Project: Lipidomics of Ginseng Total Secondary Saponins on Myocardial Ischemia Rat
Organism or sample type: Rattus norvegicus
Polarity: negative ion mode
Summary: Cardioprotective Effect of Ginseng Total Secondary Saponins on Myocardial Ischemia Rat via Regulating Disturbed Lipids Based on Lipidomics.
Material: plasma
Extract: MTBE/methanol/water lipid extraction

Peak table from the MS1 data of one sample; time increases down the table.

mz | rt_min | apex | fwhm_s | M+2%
630.803 | 2.93 | 8.5e3 | 3 | -
740.493 | 3.28 | 5.2e3 | 4 | -
949.673 | 3.48 | 1.1e4 | 5 | -
1025.534 | 3.59 | 5.3e3 | 5 | -
902.465 | 3.64 | 2.8e3 | 4 | -
429.196 | 3.73 | 1.0e4 | 4 | -
853.579 | 3.79 | 1.6e3 | 7 | -
740.493 | 3.84 | 2.5e3 | 16 | -
508.292 | 4.22 | 2.7e3 | 8 | -
826.559 | 4.61 | 1.5e3 | 12 | -
826.559 | 4.90 | 1.7e3 | 4 | -
464.302 | 4.97 | 3.2e3 | 4 | -
826.559 | 5.12 | 1.6e3 | 23 | -
713.474 | 5.21 | 1.5e3 | 13 | -
593.131 | 5.26 | 2.8e3 | 3 | -
451.271 | 5.28 | 2.1e3 | 5 | -
838.596 | 5.41 | 1.3e3 | 5 | -
556.326 | 5.43 | 5.1e3 | 7 | -
599.329 | 5.46 | 3.1e3 | 8 | -
475.268 | 5.66 | 9.1e3 | 7 | -
740.493 | 5.66 | 4.7e3 | 11 | -
713.474 | 5.66 | 4.4e3 | 7 | -
537.239 | 5.66 | 3.3e3 | 5 | -
853.578 | 5.68 | 2.5e3 | 13 | -
826.560 | 5.68 | 2.2e3 | 14 | -
437.291 | 5.77 | 7.2e3 | 10 | -
949.672 | 5.90 | 3.8e3 | 10 | -
539.396 | 6.10 | 2.1e3 | 5 | -
661.172 | 6.28 | 5.0e3 | 12 | -
539.396 | 6.48 | 7.9e3 | 5 | -
501.323 | 6.52 | 3.5e3 | 7 | -
741.497 | 6.52 | 2.0e3 | 25 | -
531.304 | 6.59 | 1.1e4 | 4 | -
943.655 | 6.59 | 5.1e3 | 5 | -
553.286 | 6.59 | 4.9e3 | 4 | -
838.595 | 6.65 | 1.3e3 | 16 | -
437.291 | 6.68 | 6.6e3 | 5 | -
950.676 | 6.72 | 2.0e3 | 38 | -
512.300 | 6.74 | 9.9e3 | 5 | -
437.291 | 6.87 | 3.9e3 | 5 | -
580.288 | 6.94 | 9.0e3 | 7 | -
529.290 | 6.94 | 2.3e3 | 5 | -
725.508 | 6.99 | 1.5e3 | 7 | -
524.299 | 7.05 | 1.6e3 | 4 | -
538.308 | 7.07 | 5.6e3 | 9 | -
424.246 | 7.12 | 2.9e3 | 3 | -
630.303 | 7.16 | 3.8e3 | 8 | -
838.594 | 7.16 | 1.6e3 | 28 | -
424.248 | 7.19 | 7.1e3 | 5 | -
643.289 | 7.21 | 3.3e3 | 4 | -
556.326 | 7.23 | 6.1e3 | 7 | -
595.290 | 7.25 | 9.0e3 | 5 | -
555.306 | 7.27 | 1.2e4 | 7 | -
668.274 | 7.27 | 4.2e3 | 7 | -
1031.636 | 7.27 | 4.1e3 | 4 | -
674.291 | 7.27 | 3.8e3 | 5 | -
528.287 | 7.27 | 3.3e3 | 8 | -
687.277 | 7.29 | 6.4e3 | 7 | -
804.487 | 7.29 | 3.5e3 | 7 | -
540.332 | 7.38 | 4.2e3 | 9 | -
680.318 | 7.39 | 8.7e3 | 5 | -
830.503 | 7.39 | 5.6e3 | 5 | -
694.289 | 7.41 | 1.1e4 | 7 | -
700.306 | 7.41 | 6.9e3 | 7 | -
622.290 | 7.41 | 5.0e3 | 5 | -
855.583 | 7.41 | 1.8e3 | 4 | -
554.302 | 7.43 | 5.2e3 | 5 | -
1045.650 | 7.45 | 4.2e3 | 4 | -
828.555 | 7.45 | 3.0e3 | 12 | -
854.502 | 7.45 | 2.0e3 | 8 | -
718.289 | 7.47 | 1.1e4 | 5 | -
578.302 | 7.47 | 9.7e3 | 7 | -
586.315 | 7.47 | 2.6e3 | 7 | -
904.575 | 7.47 | 2.4e3 | 13 | -
1069.649 | 7.49 | 7.5e3 | 4 | -
523.401 | 7.49 | 6.8e3 | 8 | -
672.292 | 7.49 | 3.4e3 | 4 | -
656.272 | 7.49 | 2.4e3 | 7 | -
662.331 | 7.49 | 2.4e3 | 4 | -
591.388 | 7.49 | 2.1e3 | 4 | -
521.386 | 7.50 | 6.2e3 | 7 | -
854.582 | 7.54 | 6.1e3 | 16 | -
602.302 | 7.56 | 1.1e4 | 4 | -
826.559 | 7.56 | 1.0e4 | 15 | -
627.409 | 7.56 | 4.3e3 | 14 | -
700.306 | 7.58 | 7.1e3 | 5 | -
649.309 | 7.58 | 6.8e3 | 4 | -
622.290 | 7.58 | 3.7e3 | 12 | -
648.293 | 7.59 | 5.6e3 | 10 | -
1124.655 | 7.61 | 7.1e3 | 7 | -
678.311 | 7.61 | 5.1e3 | 5 | -
588.200 | 7.61 | 4.2e3 | 9 | -
565.304 | 7.61 | 3.0e3 | 8 | -
564.069 | 7.61 | 1.9e3 | 8 | -
565.352 | 7.63 | 5.8e3 | 5 | -
565.363 | 7.63 | 4.5e3 | 7 | -
588.068 | 7.63 | 3.4e3 | 6 | -
588.603 | 7.63 | 2.9e3 | 6 | -
588.140 | 7.63 | 2.8e3 | 7 | -
588.523 | 7.63 | 2.6e3 | 6 | -
564.596 | 7.63 | 2.2e3 | 7 | -
1175.654 | 7.64 | 1.2e4 | 5 | -
528.310 | 7.64 | 1.1e4 | 6 | -
1097.636 | 7.64 | 1.0e4 | 6 | -
582.324 | 7.64 | 7.4e3 | 7 | -
524.279 | 7.64 | 7.4e3 | 6 | -
588.044 | 7.64 | 3.9e3 | 5 | -
588.589 | 7.64 | 3.7e3 | 5 | -
588.026 | 7.64 | 3.3e3 | 7 | -
588.661 | 7.64 | 2.6e3 | 8 | -
587.856 | 7.64 | 2.3e3 | 8 | -
1148.656 | 7.66 | 6.3e3 | 4 | -
1199.653 | 7.66 | 6.3e3 | 7 | -
632.357 | 7.66 | 5.1e3 | 5 | -
588.610 | 7.66 | 4.6e3 | 5 | -
702.312 | 7.66 | 4.5e3 | 8 | -
588.079 | 7.66 | 4.2e3 | 6 | -
588.671 | 7.66 | 2.9e3 | 6 | -
588.089 | 7.66 | 2.8e3 | 5 | -
588.051 | 7.66 | 2.1e3 | 5 | -
588.095 | 7.66 | 2.1e3 | 11 | -
673.308 | 7.67 | 6.0e3 | 8 | -
634.325 | 7.67 | 5.7e3 | 13 | -
672.292 | 7.67 | 5.5e3 | 9 | -
627.409 | 7.67 | 4.5e3 | 18 | -
640.293 | 7.67 | 4.4e3 | 6 | -
589.524 | 7.67 | 1.9e3 | 9 | -
588.061 | 7.67 | 1.7e3 | 14 | -
588.633 | 7.67 | 1.6e3 | 7 | -
1019.614 | 7.69 | 8.7e3 | 5 | -
724.306 | 7.69 | 7.3e3 | 11 | -
646.290 | 7.69 | 4.1e3 | 4 | -
1043.614 | 7.71 | 7.4e3 | 4 | -
791.491 | 7.71 | 6.5e3 | 20 | -
995.613 | 7.74 | 5.7e3 | 6 | -
827.563 | 7.76 | 5.3e3 | 15 | -
792.495 | 7.76 | 2.7e3 | 13 | -
552.331 | 7.78 | 1.1e4 | 12 | -
715.471 | 7.78 | 8.6e3 | 15 | -
928.570 | 7.78 | 7.5e3 | 4 | -
457.237 | 7.78 | 6.9e3 | 9 | -
1085.673 | 7.78 | 6.3e3 | 5 | -
480.310 | 7.78 | 4.7e3 | 8 | -
433.237 | 7.78 | 4.0e3 | 4 | -
792.578 | 7.78 | 2.9e3 | 8 | -
788.512 | 7.78 | 2.8e3 | 9 | -
904.576 | 7.78 | 2.7e3 | 17 | -
539.995 | 7.78 | 1.5e3 | 5 | -
1052.656 | 7.80 | 1.1e4 | 5 | -
952.571 | 7.80 | 9.2e3 | 5 | -
586.337 | 7.80 | 9.0e3 | 6 | -
540.102 | 7.80 | 3.0e3 | 5 | -
600.390 | 7.80 | 2.8e3 | 16 | -
540.036 | 7.80 | 1.3e3 | 4 | -
608.363 | 7.80 | 1.2e3 | 9 | -
539.846 | 7.80 | 1.1e3 | 4 | -
539.759 | 7.80 | 1.1e3 | 6 | -
541.350 | 7.81 | 5.2e3 | 5 | -
654.312 | 7.81 | 4.4e3 | 8 | -
1025.637 | 7.81 | 4.3e3 | 4 | -
540.069 | 7.81 | 1.7e3 | 5 | -
598.290 | 7.83 | 6.6e3 | 17 | -
1109.684 | 7.83 | 4.1e3 | 5 | -
682.335 | 7.85 | 5.1e3 | 5 | -
821.521 | 7.87 | 6.2e3 | 11 | -
838.594 | 7.89 | 1.8e3 | 7 | -
452.279 | 7.91 | 4.3e3 | 7 | -
742.500 | 7.91 | 2.5e3 | 16 | -
949.673 | 7.91 | 2.5e3 | 17 | -
597.306 | 7.91 | 2.4e3 | 5 | -
615.280 | 7.91 | 1.1e3 | 8 | -
820.518 | 7.94 | 1.2e4 | 13 | -
738.277 | 7.94 | 3.7e3 | 15 | -
625.309 | 7.96 | 1.1e4 | 4 | -
608.294 | 7.96 | 3.2e3 | 4 | -
531.305 | 7.98 | 8.1e3 | 6 | -
540.184 | 7.98 | 6.4e3 | 12 | -
540.490 | 7.98 | 5.3e3 | 12 | -
540.483 | 7.98 | 4.9e3 | 11 | -
1103.611 | 7.98 | 4.3e3 | 10 | -
541.295 | 7.98 | 3.9e3 | 12 | -
540.600 | 7.98 | 3.7e3 | 7 | -
540.127 | 7.98 | 3.3e3 | 5 | -
540.404 | 7.99 | 1.1e4 | 9 | -
540.414 | 7.99 | 9.7e3 | 9 | -
579.342 | 7.99 | 6.6e3 | 16 | -
1035.474 | 7.99 | 5.3e3 | 7 | -
541.368 | 7.99 | 4.6e3 | 10 | -
540.624 | 7.99 | 4.5e3 | 10 | -
540.174 | 7.99 | 4.4e3 | 9 | -
540.648 | 7.99 | 3.5e3 | 6 | -
540.060 | 7.99 | 3.5e3 | 9 | -
539.992 | 7.99 | 2.9e3 | 12 | -
540.115 | 7.99 | 2.9e3 | 13 | -
540.081 | 7.99 | 2.7e3 | 13 | -
517.840 | 8.01 | 7.5e3 | 8 | -
540.109 | 8.01 | 4.6e3 | 8 | -
1036.581 | 8.01 | 4.5e3 | 8 | -
1027.631 | 8.01 | 4.3e3 | 8 | -
1036.702 | 8.01 | 4.0e3 | 7 | -
